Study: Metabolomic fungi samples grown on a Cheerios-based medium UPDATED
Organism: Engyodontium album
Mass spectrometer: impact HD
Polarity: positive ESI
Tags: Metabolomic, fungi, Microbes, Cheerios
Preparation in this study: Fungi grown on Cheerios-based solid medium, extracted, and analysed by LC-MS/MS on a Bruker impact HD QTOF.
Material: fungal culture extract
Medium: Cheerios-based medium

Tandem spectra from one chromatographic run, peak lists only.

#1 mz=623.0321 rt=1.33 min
strong (>30%): 540.0053 623.0313
medium (5-30%): 331.9524 351.9590 393.9699 413.9750 415.9693 455.9868 475.9927 477.9868 541.0077 558.0144
weak (<5%): 289.9461 290.9265 333.9448 353.9531

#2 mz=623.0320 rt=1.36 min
strong (>30%): 540.0052 623.0317
medium (5-30%): 331.9505 351.9575 373.9655 393.9706 413.9753 415.9710 455.9861 475.9906 477.9892 541.0078 558.0174
weak (<5%): 289.9414 457.9818 478.9861

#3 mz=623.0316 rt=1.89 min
strong (>30%): 477.9888 540.0057 623.0325
medium (5-30%): 289.9390 331.9534 351.9603 393.9706 413.9765 415.9711 455.9855 457.9806 475.9922 541.0098 558.0167
weak (<5%): 311.9482 329.9580 373.9615 391.9762

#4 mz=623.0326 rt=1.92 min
strong (>30%): 540.0059 623.0318
medium (5-30%): 289.9437 331.9537 351.9600 393.9703 413.9793 415.9702 455.9880 475.9934 477.9904 541.0085 558.0165
weak (<5%): 373.9611 395.9678 457.9847 478.9876 559.0127

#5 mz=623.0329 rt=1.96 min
strong (>30%): 477.9890 540.0056 558.0160 623.0320
medium (5-30%): 289.9437 331.9568 351.9605 393.9704 413.9763 415.9745 455.9868 457.9802 475.9933 541.0075 559.0198
weak (<5%): 395.9658 478.9876

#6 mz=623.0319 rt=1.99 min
strong (>30%): 540.0052 558.0189 623.0315
medium (5-30%): 289.9446 331.9539 351.9603 393.9706 413.9771 415.9726 455.9852 475.9937 477.9886 541.0070
weak (<5%): 269.9352 478.9813 559.0254

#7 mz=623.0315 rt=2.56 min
strong (>30%): 540.0063 623.0319
medium (5-30%): 331.9523 351.9611 393.9716 413.9756 415.9712 455.9864 475.9954 477.9878 541.0104 558.0170
weak (<5%): 289.9416 353.9554 391.9740 457.9862 559.0176

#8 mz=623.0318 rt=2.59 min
strong (>30%): 477.9909 540.0067 623.0323
medium (5-30%): 289.9445 331.9521 351.9610 393.9711 413.9762 415.9713 455.9879 457.9831 475.9952 541.0100 558.0148
weak (<5%): 290.9281 349.9641 478.9827

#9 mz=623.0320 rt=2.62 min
strong (>30%): 540.0054 623.0320
medium (5-30%): 331.9523 373.9635 393.9696 413.9769 415.9742 455.9894 475.9938 477.9902 541.0084 558.0170
weak (<5%): 287.9471 290.9282 333.9523 351.9617 395.9666 457.9833

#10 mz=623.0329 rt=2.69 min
strong (>30%): 540.0056 623.0316
medium (5-30%): 331.9536 351.9622 393.9684 413.9764 415.9724 455.9886 475.9943 477.9887 541.0073 558.0168
weak (<5%): 269.9376 287.9497 289.9456

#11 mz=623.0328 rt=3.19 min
strong (>30%): 540.0056 623.0319
medium (5-30%): 331.9539 351.9624 393.9693 413.9774 415.9714 455.9869 475.9908 477.9874 541.0092 558.0161
weak (<5%): 289.9444 317.1348 333.9498 353.9545 373.9633 478.9866

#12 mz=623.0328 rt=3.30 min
strong (>30%): 477.9877 540.0052 623.0312
medium (5-30%): 289.9444 290.9251 331.9525 351.9608 353.9551 393.9699 413.9749 415.9717 455.9885 475.9913 541.0092 558.0154
weak (<5%): 274.9309 291.9398 373.9635

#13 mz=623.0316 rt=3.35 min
strong (>30%): 477.9880 540.0068 623.0312
medium (5-30%): 289.9427 331.9535 393.9684 413.9780 415.9737 455.9851 475.9925 541.0074 558.0154
weak (<5%): 269.9378 351.9588 353.9529 395.9682 457.9824 559.0218

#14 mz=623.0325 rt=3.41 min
strong (>30%): 540.0050 623.0315
medium (5-30%): 331.9499 351.9587 393.9698 413.9784 415.9731 455.9868 457.9821 475.9931 477.9897 541.0106 558.0178
weak (<5%): 269.9369 323.1440 353.9554 559.0204

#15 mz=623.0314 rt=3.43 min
strong (>30%): 477.9875 540.0057 623.0320
medium (5-30%): 289.9439 331.9526 351.9610 393.9704 413.9770 415.9696 455.9873 457.9802 475.9932 478.9911 541.0104 558.0166
weak (<5%): 269.9371

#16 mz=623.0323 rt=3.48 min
strong (>30%): 477.9879 540.0051 623.0322
medium (5-30%): 331.9531 393.9693 413.9777 415.9695 455.9855 475.9915 541.0124 558.0145
weak (<5%): 289.9424 351.9593 353.9527 373.9671 457.9791 478.9914

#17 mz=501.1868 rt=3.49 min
strong (>30%): 139.0502 189.0545 191.0704 203.0698 219.0652 231.0650 249.0768 363.1440 501.1877
medium (5-30%): 121.0374 163.0733 175.0744 179.0338 204.0716 220.0689 221.0771 232.0690 283.1277

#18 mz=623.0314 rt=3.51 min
strong (>30%): 540.0048 623.0325
medium (5-30%): 289.9459 331.9526 351.9570 393.9710 413.9759 415.9698 455.9853 475.9918 477.9883 541.0054 558.0175
weak (<5%): 290.9251 395.9685 457.9834 478.9941

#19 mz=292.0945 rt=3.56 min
strong (>30%): 175.0748
medium (5-30%): 145.0643 176.0779 203.1063 219.0650 247.0969
weak (<5%): 119.0854 133.0645 146.0685 160.0513 161.0615 173.0980 189.0563 189.0909 193.0484 220.0677 233.0818 275.0925

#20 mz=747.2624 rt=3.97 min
strong (>30%): 385.1260
medium (5-30%): 259.0576 319.0839 382.1176 386.1298 387.1399
weak (<5%): 191.0703 219.0636 241.0460 256.0484 260.0619 265.0542 311.0452 320.0895 367.1158 383.1222 388.1456

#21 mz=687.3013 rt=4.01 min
strong (>30%): 207.0657 303.1231 321.1311
medium (5-30%): 123.0395 163.0786 195.0648 197.0819 208.0648 209.0781 219.0660 237.1066 275.1289 279.1555 280.1585 281.1363 313.1549 367.1735 369.1462

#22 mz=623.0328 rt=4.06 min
strong (>30%): 477.9889 540.0049 623.0325
medium (5-30%): 331.9541 393.9700 413.9784 415.9742 455.9861 475.9940 541.0064 558.0154
weak (<5%): 123.0405 269.9358 287.9464 289.9415 373.9626 457.9821 478.9853

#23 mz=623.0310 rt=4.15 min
strong (>30%): 477.9894 540.0056 623.0320
medium (5-30%): 289.9438 331.9536 351.9601 393.9695 413.9799 415.9718 455.9878 475.9970 541.0089 558.0167
weak (<5%): 353.9570 395.9642 621.3566

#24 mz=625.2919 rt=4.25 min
strong (>30%): 622.0288
medium (5-30%): 477.9898 540.0056 607.2791 623.0328 625.2913
weak (<5%): 331.9550 351.9603 393.9677 399.1018 400.1064 413.9778 415.9745 455.9868 475.9939 541.0079 558.0150 608.2855

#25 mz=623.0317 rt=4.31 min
strong (>30%): 477.9891 540.0057 623.0325
medium (5-30%): 331.9536 351.9605 393.9719 413.9792 415.9710 455.9861 457.9848 475.9960 478.9912 541.0108 558.0151
weak (<5%): 277.2183 289.9425 417.1092

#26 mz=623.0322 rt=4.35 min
strong (>30%): 540.0059 623.0312
medium (5-30%): 289.9426 331.9526 351.9582 393.9704 413.9771 415.9725 455.9861 475.9937 477.9901 541.0081 558.0156
weak (<5%): 353.9558 559.0211

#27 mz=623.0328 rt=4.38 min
strong (>30%): 540.0059 623.0312
medium (5-30%): 331.9548 351.9601 393.9724 413.9770 415.9713 455.9860 475.9906 477.9887 541.0117 558.0148
weak (<5%): 289.9444 373.9595 478.9932

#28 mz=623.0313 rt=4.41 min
strong (>30%): 376.2601 477.9869 540.0056 623.0309
medium (5-30%): 251.1257 289.9416 331.9515 351.9593 393.9679 413.9771 415.9729 455.9885 457.9810 475.9959 541.0104 558.0169
weak (<5%): 269.9386 377.2627

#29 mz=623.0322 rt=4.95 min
strong (>30%): 540.0071 623.0307
medium (5-30%): 123.0418 331.9533 351.9586 393.9689 413.9787 415.9724 455.9861 475.9928 477.9885 541.0082 558.0190
weak (<5%): 181.0832 209.0779 289.9447 395.9632 478.9916

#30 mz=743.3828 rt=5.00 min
strong (>30%): 185.0555 197.0909 743.3845
medium (5-30%): 97.0631 123.0412 123.0790 137.0563 177.0906 195.0999 209.0768 232.0974 233.1068 237.1104 312.1357 339.2884 411.1838 429.1875 683.3580

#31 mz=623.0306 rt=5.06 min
strong (>30%): 540.0056 623.0322
medium (5-30%): 331.9573 351.9558 393.9706 413.9741 415.9734 455.9855 475.9931 477.9893 541.0101 558.0187 621.4174
weak (<5%): 289.9434 290.9267 457.9809 478.9852

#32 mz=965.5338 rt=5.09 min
strong (>30%): 320.1612 346.1776 360.1932 445.2450 542.2964 624.3720
medium (5-30%): 199.1085 321.1637 397.2436 446.2491 457.2451 502.2652 539.3170 625.3760 756.4324 841.4828 842.4842 912.5186

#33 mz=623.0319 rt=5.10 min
strong (>30%): 540.0058 623.0316
medium (5-30%): 289.9437 331.9548 393.9702 413.9764 415.9704 455.9840 475.9926 477.9896 541.0080 558.0156 559.0178
weak (<5%): 123.0409 137.0572 353.9584 373.9642 478.9849

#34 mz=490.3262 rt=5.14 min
strong (>30%): 377.2401 490.3250
medium (5-30%): 209.0804 378.2450
weak (<5%): 97.0629 99.0460 101.0578 109.1003 115.0734 123.0398 123.0799 137.0943 169.0819 181.0836 251.1276 260.1991 306.2076 379.2466

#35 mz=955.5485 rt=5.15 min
strong (>30%): 300.1915 346.1762 360.1914 445.2451 446.2476 542.2972 624.3729 841.4812
medium (5-30%): 199.1086 301.1960 347.1789 361.1938 397.2450 482.2986 543.2993 625.3759 756.4280 842.4874

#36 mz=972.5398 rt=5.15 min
strong (>30%): 320.1609 346.1761 360.1908 445.2446
medium (5-30%): 199.1067 245.1296 318.1794 321.1653 347.1805 397.2433 446.2477 502.2680 539.3151 542.2969 638.3861 639.3893 756.4349 841.4789

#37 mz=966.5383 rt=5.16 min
strong (>30%): 300.1913 334.1756 346.1754 360.1928 445.2428 504.2817 542.2960
medium (5-30%): 199.1062 320.1613 397.2474 431.2324 446.2446 482.3011 516.2821 624.3749 841.4777 863.4684 898.5037

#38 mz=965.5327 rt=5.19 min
strong (>30%): 300.1922 334.1770 346.1767 360.1922 445.2450 542.2980
medium (5-30%): 199.1079 347.1803 397.2454 443.2298 446.2466 482.2979 528.2822 539.3184 624.3733 638.3871 841.4827 842.4877

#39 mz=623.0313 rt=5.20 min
strong (>30%): 540.0080 623.0333
medium (5-30%): 331.9561 351.9611 393.9697 413.9768 415.9713 455.9900 475.9948 477.9894 541.0096 558.0172
weak (<5%): 125.9912 181.0853 287.9439 289.9414 353.9540 457.9850

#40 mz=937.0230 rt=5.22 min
strong (>30%): 263.1390 346.1760 445.2464 624.3707
medium (5-30%): 199.1070 264.1457 312.1920 347.1779 360.1926 397.2419 446.2473 539.3229 542.2966 543.3042 625.3796 756.4316 841.4782 912.5145

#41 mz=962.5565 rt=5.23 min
strong (>30%): 277.1573 300.1915 346.1749 360.1922 445.2441 446.2467 542.2980 638.3859 841.4791
medium (5-30%): 199.1084 225.1604 301.1943 318.1800 397.2430 482.2954 539.3151 639.3857 842.4885

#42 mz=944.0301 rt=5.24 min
strong (>30%): 263.1388 346.1772 445.2446 638.3887
medium (5-30%): 199.1079 264.1430 318.1823 347.1800 360.1922 397.2435 446.2460 539.3190 542.2977 601.3328 639.3895 756.4325 841.4813 842.4874

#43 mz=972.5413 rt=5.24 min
strong (>30%): 334.1761 346.1762 445.2449 528.2812 638.3866
medium (5-30%): 199.1067 335.1788 347.1810 360.1923 397.2447 431.2300 446.2487 516.2811 529.2885 539.3198 542.2984 639.3870 841.4845

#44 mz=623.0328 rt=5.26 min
strong (>30%): 540.0057 623.0312
medium (5-30%): 269.9363 331.9541 393.9705 413.9763 415.9706 455.9869 475.9931 477.9888 541.0045 558.0179
weak (<5%): 289.9410 291.9401 351.9648 457.9856

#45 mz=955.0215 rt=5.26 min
strong (>30%): 263.1407 346.1780 445.2475 826.4110
medium (5-30%): 99.0425 115.0758 120.0777 199.1028 277.1520 347.1752 360.1916 446.2455 447.2494 467.2287 638.3787 756.4218 827.4152 841.4833

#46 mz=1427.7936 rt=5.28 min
strong (>30%): 445.2456 841.4819 1068.6128
medium (5-30%): 346.1752 397.2456 446.2483 468.2838 539.3208 624.3742 756.4316 757.4352 842.4857 912.5216 913.5284 983.5575 984.5592 1069.6128 1070.6138

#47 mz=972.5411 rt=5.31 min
strong (>30%): 334.1772 346.1765 360.1919 445.2455 542.2967 624.3696
medium (5-30%): 199.1068 231.1477 259.1443 335.1765 347.1809 397.2429 446.2506 457.2447 516.2790 538.3276 539.3179 841.4861

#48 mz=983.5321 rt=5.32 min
strong (>30%): 334.1762 335.1800 346.1764 360.1914 445.2445 446.2487 542.2974 638.3890
medium (5-30%): 199.1078 347.1790 361.1954 397.2443 516.2820 539.3195 543.3010 639.3907 841.4816 842.4846

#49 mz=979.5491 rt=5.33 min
strong (>30%): 334.1765 346.1763 360.1915 445.2445 542.2982 638.3870
medium (5-30%): 199.1077 231.1492 259.1439 335.1797 347.1796 397.2442 446.2486 516.2819 539.3190 639.3898 756.4287 841.4821

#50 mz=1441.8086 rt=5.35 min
strong (>30%): 346.1760 445.2418 841.4783 1082.6274
medium (5-30%): 137.0959 199.1079 318.1804 397.2481 446.2462 539.3225 638.3892 756.4257 757.4288 842.4842 912.5157 913.5219 983.5610 1083.6266

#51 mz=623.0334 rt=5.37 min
strong (>30%): 477.9881 540.0064 623.0323
medium (5-30%): 197.0772 289.9427 331.9557 393.9726 411.9805 413.9755 415.9699 455.9888 457.9842 475.9920 541.0067 558.0158 559.0219
weak (<5%): 353.9539 395.9659

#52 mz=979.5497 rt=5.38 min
strong (>30%): 334.1773 346.1782 360.1910 445.2451 446.2531 459.2604
medium (5-30%): 123.0788 318.1814 335.1816 361.1930 397.2451 516.2863 539.3191 542.2997 543.2954 624.3707 756.4191 841.4883

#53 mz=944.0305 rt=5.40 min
strong (>30%): 277.1550 346.1761 445.2451
medium (5-30%): 199.1074 278.1580 318.1802 347.1797 360.1921 397.2448 446.2477 459.2589 539.3173 542.2979 624.3715 625.3751 756.4298 841.4825 842.4883

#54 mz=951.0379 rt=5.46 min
strong (>30%): 277.1552 346.1765 445.2451
medium (5-30%): 199.1069 278.1581 318.1808 347.1791 360.1924 397.2446 446.2473 459.2594 539.3200 542.2979 601.3346 638.3881 639.3909 756.4318 841.4819

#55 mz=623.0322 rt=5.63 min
strong (>30%): 540.0058 623.0310
medium (5-30%): 97.0654 123.0410 181.0840 331.9553 393.9681 413.9784 415.9750 455.9850 475.9934 477.9879 541.0074 558.0183
weak (<5%): 137.0570 195.0948 247.9337 341.2635

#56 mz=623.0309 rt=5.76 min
strong (>30%): 477.9909 540.0059 623.0328
medium (5-30%): 209.0793 331.9600 393.9730 413.9722 415.9738 455.9845 457.9840 475.9924 478.9989 541.0074 558.0134 619.4400 620.4406 621.4431
weak (<5%): 123.0804

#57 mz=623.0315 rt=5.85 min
strong (>30%): 540.0062 623.0341
medium (5-30%): 289.9440 331.9536 373.9655 393.9696 413.9768 415.9662 455.9889 475.9930 477.9887 541.0054 558.0182
weak (<5%): 123.0804 287.9462 351.1786 395.9679 457.9795

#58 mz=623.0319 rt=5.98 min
strong (>30%): 540.0052 623.0323
medium (5-30%): 123.0405 123.0795 137.0585 209.0793 393.9731 413.9772 415.9712 455.9889 457.9874 475.9951 477.9925 541.0087 558.0158
weak (<5%): 97.0653 353.9536 373.9646

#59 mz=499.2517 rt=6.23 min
strong (>30%): 121.0610 123.0410 123.0813 137.0575 137.0946 139.0734 179.1037 181.0835 195.0984 197.0783 209.0787 223.0962 237.1104 251.1244 255.1226 295.1198 295.1489 309.1683

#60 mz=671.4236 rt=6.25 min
strong (>30%): 360.2150 407.2412 671.4252
medium (5-30%): 123.0411 209.0783 361.2173 408.2450
weak (<5%): 137.0575 181.0839 193.0831 195.0982 223.0951 237.1087 255.1217 329.1597 341.1575 353.1594 615.3623

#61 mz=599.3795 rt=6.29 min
strong (>30%): 230.1175 232.1338 276.1234 304.1181 322.1290 331.1554
medium (5-30%): 169.0493 204.1365 233.1369 248.1302 257.0824 260.1276 275.0917 278.1391 294.1323 323.1344 378.1924 548.3184

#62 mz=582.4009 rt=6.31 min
strong (>30%): 179.0338 230.1172 232.1332 276.1237 302.1030 322.1288
medium (5-30%): 169.0491 202.1226 204.1376 231.1194 233.1364 248.1276 258.1121 260.0917 260.1292 277.1263 294.1339 304.1180

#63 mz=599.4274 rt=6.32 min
strong (>30%): 123.0420 230.1168 276.1240 302.1024 546.3032
medium (5-30%): 137.0573 195.1012 197.0789 209.0798 237.1092 255.1191 295.1167 329.1585 332.1851 341.1544 353.1774 376.1772 547.3059

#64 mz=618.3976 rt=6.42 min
strong (>30%): 618.3976
medium (5-30%): 475.9934 477.9908 540.0069 558.0197 562.3347 616.3826
weak (<5%): 123.0427 181.0833 195.0985 197.0767 255.1217 295.0961 313.1621 329.1570 413.9803 563.3370 616.4658

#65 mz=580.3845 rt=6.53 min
strong (>30%): 404.2425 580.3856
medium (5-30%): 123.0395 202.1230 209.0804 228.1018 246.1097 274.1077 302.1746 323.1486 330.1696 348.1814 362.2333 363.2374 376.2519 405.2471 478.3152 524.3237

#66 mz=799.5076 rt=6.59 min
strong (>30%): 799.5082
medium (5-30%): 184.0731 279.1545 407.2408 408.2440 488.2969 489.3013 663.4064
weak (<5%): 123.0414 137.0570 151.0732 181.0820 195.0989 209.0784 219.1238 223.0938 360.2151 664.4094

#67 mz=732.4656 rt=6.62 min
strong (>30%): 732.4659
medium (5-30%): 730.4510
weak (<5%): 602.3267 676.4033 677.4066

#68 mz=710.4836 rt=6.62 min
strong (>30%): 284.1280 286.1434 302.1388 330.1340 348.1447 376.1393 386.1971
medium (5-30%): 303.1417 304.1525 312.1243 314.1382 331.1371 332.1486 358.1281 358.2002 377.1416 394.1520 404.2072

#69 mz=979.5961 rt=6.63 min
strong (>30%): 979.5959
medium (5-30%): 99.0424 123.0401 137.0588 153.0517 181.0837 209.0802 223.0952 255.1151 283.1116 309.1687 431.1913 443.2263 644.4089 650.3920 732.4640 976.5997 977.5934

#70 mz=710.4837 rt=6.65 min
strong (>30%): 284.1277 286.1434 302.1387 330.1331 348.1450 358.2026 374.1235 376.1387 386.1967
medium (5-30%): 304.1538 312.1227 314.1382 331.1344 332.1483 358.1294 394.1505 404.2048 460.2716

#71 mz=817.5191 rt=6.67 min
strong (>30%): 817.5210
medium (5-30%): 123.0400 209.0799
weak (<5%): 95.0829 123.0799 137.0587 181.0834 195.0980 197.0782 251.1251 253.1038 255.1210 267.1203 399.1966 441.2052 761.4532 814.5259 815.5415

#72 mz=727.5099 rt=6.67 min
strong (>30%): 123.0412 137.0580 181.0838 237.1091 255.1211 295.1497 374.1227 385.1832 386.1978 425.2123 674.3875 724.4597 725.4717
medium (5-30%): 195.0996 197.0777 279.1551 323.1458 325.1598

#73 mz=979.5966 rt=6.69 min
strong (>30%): 979.5978
medium (5-30%): 699.3531 976.5989 977.6012
weak (<5%): 101.0590 113.0586 123.0406 137.0569 181.0849 197.0768 223.1023 251.1263 253.1062 271.1161 329.1536 383.1751 471.2157 700.3504

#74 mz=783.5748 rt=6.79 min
strong (>30%): 393.2979 413.2656
medium (5-30%): 301.1422 394.3021 414.2698
weak (<5%): 123.0403 137.0573 179.1049 181.0845 267.1227 279.1185 281.1735 302.1433 391.2864 395.2036 395.3014 397.1848 415.2747
